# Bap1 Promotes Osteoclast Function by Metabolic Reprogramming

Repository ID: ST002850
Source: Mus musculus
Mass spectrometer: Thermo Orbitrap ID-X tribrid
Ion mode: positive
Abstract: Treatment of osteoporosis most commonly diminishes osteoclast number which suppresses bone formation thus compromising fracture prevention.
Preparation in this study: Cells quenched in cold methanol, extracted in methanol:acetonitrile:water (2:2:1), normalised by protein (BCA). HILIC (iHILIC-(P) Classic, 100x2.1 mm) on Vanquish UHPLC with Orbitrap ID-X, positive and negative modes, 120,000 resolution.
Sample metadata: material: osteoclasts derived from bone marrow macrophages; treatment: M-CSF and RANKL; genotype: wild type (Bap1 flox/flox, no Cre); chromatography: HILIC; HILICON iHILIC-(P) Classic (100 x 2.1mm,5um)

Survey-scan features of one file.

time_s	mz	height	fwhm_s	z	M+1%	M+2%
416	493.750	2.9e4	11	2	74	-
416	678.342	2.5e4	7	-	-	-
416	375.199	2.5e4	7	-	-	-
416	652.080	2.2e4	7	-	-	-
416	166.097	1.9e4	115	-	-	-
416	301.151	1.8e4	7	-	-	-
416	537.266	1.8e4	9	2	72	-
416	503.257	1.6e4	7	-	-	-
416	270.648	1.6e4	11	-	-	-
416	335.703	1.5e4	17	-	-	-
416	262.051	1.3e4	15	-	-	-
418	462.231	1.5e5	9	1	19	-
418	442.738	9.9e4	11	2	60	-
418	722.359	9.1e4	9	3	92	-
418	599.278	6.0e4	9	-	-	-
418	268.049	5.0e4	13	-	-	-
418	213.627	4.5e4	13	-	-	-
418	335.193	3.8e4	13	-	-	-
418	199.132	3.5e4	13	-	-	-
418	684.683	3.2e4	7	-	-	-
418	353.703	2.9e4	11	-	-	-
418	474.267	1.7e4	15	-	-	-
418	432.238	1.5e4	37	-	-	-
418	393.745	1.4e4	15	-	-	-
418	110.060	1.4e4	44	-	-	-
418	325.057	1.3e4	11	-	-	-
418	365.207	1.3e4	14	-	-	-
418	356.521	1.2e4	11	-	-	-
418	277.656	1.0e4	11	-	-	-
420	332.193	7.0e4	13	-	-	-
420	426.246	6.7e4	11	1	25	-
420	346.041	4.9e4	9	-	-	-
420	387.532	4.4e4	9	3	59	-
420	247.153	4.2e4	11	-	-	-
420	516.765	3.4e4	13	-	-	-
420	130.086	3.1e4	17	-	-	-
420	351.698	2.9e4	11	-	-	-
420	525.937	2.5e4	7	3	81	-
420	392.112	2.4e4	7	-	-	-
420	201.123	2.4e4	9	-	-	-
420	472.257	2.3e4	7	-	-	-
420	877.908	2.2e4	7	-	-	-
420	461.247	1.9e4	24	-	-	-
420	138.066	1.9e4	233	-	-	-
420	175.119	1.3e4	13	-	-	-
422	544.321	1.3e5	9	2	50	-
422	173.478	5.4e4	33	-	-	-
422	432.738	4.2e4	13	-	-	-
422	84.081	3.5e4	11	-	-	-
422	129.102	3.3e4	24	-	-	-
422	147.113	3.0e4	13	-	-	-
422	240.132	2.9e4	7	-	-	-
422	200.139	2.7e4	9	-	-	-
422	662.318	2.2e4	7	-	-	-
422	312.178	2.0e4	17	-	-	-
422	219.147	1.7e4	9	-	-	-
422	308.705	1.5e4	20	-	-	-
422	111.067	1.4e4	98	-	-	-
422	239.149	1.3e4	18	-	-	-
422	493.262	1.2e4	11	-	-	-
422	429.238	1.2e4	11	-	-	-
422	75.055	9.9e3	13	-	-	-
424	333.188	1.8e5	13	1	13	-
424	428.037	1.3e5	11	-	-	-
424	324.679	7.7e4	9	2	31	-
424	486.783	7.2e4	9	2	35	-
424	605.289	6.2e4	9	1	30	-
424	374.215	6.0e4	11	-	-	-
424	290.146	5.7e4	22	-	-	-
424	272.172	5.7e4	29	-	-	-
424	123.080	5.3e4	235	-	-	-
424	284.172	3.0e4	17	-	-	-
424	580.794	2.6e4	9	2	81	-
424	626.289	2.4e4	11	-	-	-
424	519.252	2.0e4	7	-	-	-
424	491.257	1.9e4	31	-	-	-
424	319.161	1.9e4	9	-	-	-
424	359.216	1.8e4	11	-	-	-
424	178.123	1.8e4	36	-	-	-
424	392.245	1.7e4	9	-	-	-
424	322.708	1.4e4	24	-	-	-
424	632.312	1.4e4	9	-	-	-
424	459.245	1.1e4	11	-	-	-
426	530.299	1.6e5	11	2	56	-
426	305.182	1.5e5	11	-	-	-
426	303.178	1.3e5	13	1	13	-
426	433.240	1.2e5	13	1	16	-
426	392.214	1.0e5	15	1	17	-
426	477.242	5.7e4	13	-	-	-
426	926.795	3.4e4	6	-	-	-
426	262.140	3.3e4	28	-	-	-
426	748.298	2.9e4	7	-	-	-
426	368.525	2.9e4	9	-	-	-
426	429.246	2.7e4	11	-	-	-
426	447.231	2.3e4	24	-	-	-
426	450.230	2.0e4	15	-	-	-
426	330.693	2.0e4	15	-	-	-
426	415.212	1.9e4	53	-	-	-
426	467.261	1.7e4	11	-	-	-
426	489.242	1.7e4	19	-	-	-
